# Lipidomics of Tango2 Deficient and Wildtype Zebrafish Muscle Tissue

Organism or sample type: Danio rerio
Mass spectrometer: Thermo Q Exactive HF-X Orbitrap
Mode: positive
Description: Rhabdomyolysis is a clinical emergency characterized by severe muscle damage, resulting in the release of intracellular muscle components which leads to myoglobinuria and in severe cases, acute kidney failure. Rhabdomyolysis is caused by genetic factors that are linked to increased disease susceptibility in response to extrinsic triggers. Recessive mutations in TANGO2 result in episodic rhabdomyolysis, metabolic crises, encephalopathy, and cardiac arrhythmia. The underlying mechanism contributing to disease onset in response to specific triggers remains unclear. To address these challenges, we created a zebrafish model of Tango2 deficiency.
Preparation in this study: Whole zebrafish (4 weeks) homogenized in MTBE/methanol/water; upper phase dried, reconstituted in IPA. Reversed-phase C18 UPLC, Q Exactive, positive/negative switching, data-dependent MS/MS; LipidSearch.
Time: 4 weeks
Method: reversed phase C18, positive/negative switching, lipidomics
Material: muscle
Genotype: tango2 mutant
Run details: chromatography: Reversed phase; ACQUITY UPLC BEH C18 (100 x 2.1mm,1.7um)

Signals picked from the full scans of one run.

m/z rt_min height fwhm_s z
794.5693 7.81 1.2e7 11 1
765.4463 7.81 1.1e7 8 1
1554.0548 7.81 7.7e6 18 1
1610.0784 7.81 6.5e6 7 1
1626.0528 7.81 5.0e6 7 -
898.5431 7.81 4.5e6 10 1
751.6230 7.81 3.6e6 10 -
621.4878 7.83 4.2e7 10 1
1586.0225 7.83 4.5e6 5 1
1528.0415 7.83 4.1e6 8 1
824.5783 7.86 1.7e7 10 1
776.5792 7.86 5.6e6 19 1
830.4974 7.86 3.6e6 11 -
1683.0451 7.86 3.6e6 10 1
784.4915 7.88 5.0e7 10 1
643.4724 7.88 2.3e7 10 1
822.5641 7.88 1.4e7 11 1
714.5074 7.88 1.2e7 10 1
844.5496 7.88 1.0e7 8 1
676.4917 7.88 3.9e6 7 -
774.5065 7.90 6.2e6 15 -
864.5515 7.93 9.5e6 5 -
886.5202 7.93 7.3e6 16 -
741.4481 7.93 6.5e6 16 -
1504.0423 7.93 4.8e6 11 1
904.5031 7.93 3.7e6 19 -
800.5208 7.95 6.8e7 17 1
1760.0216 7.95 2.3e7 15 1
816.4956 7.95 1.9e7 19 1
841.5590 7.95 1.3e7 13 -
385.2737 7.95 1.0e7 8 1
1580.0703 7.97 5.4e7 8 1
1530.0559 7.97 3.6e7 7 1
1654.0871 7.97 2.4e7 8 1
1658.0442 7.97 2.3e7 7 1
868.5844 7.97 1.3e7 8 1
387.2896 7.97 7.2e6 9 -
698.5119 7.97 5.7e6 16 -
1578.0506 7.97 5.4e6 5 1
518.3247 7.97 4.5e6 9 -
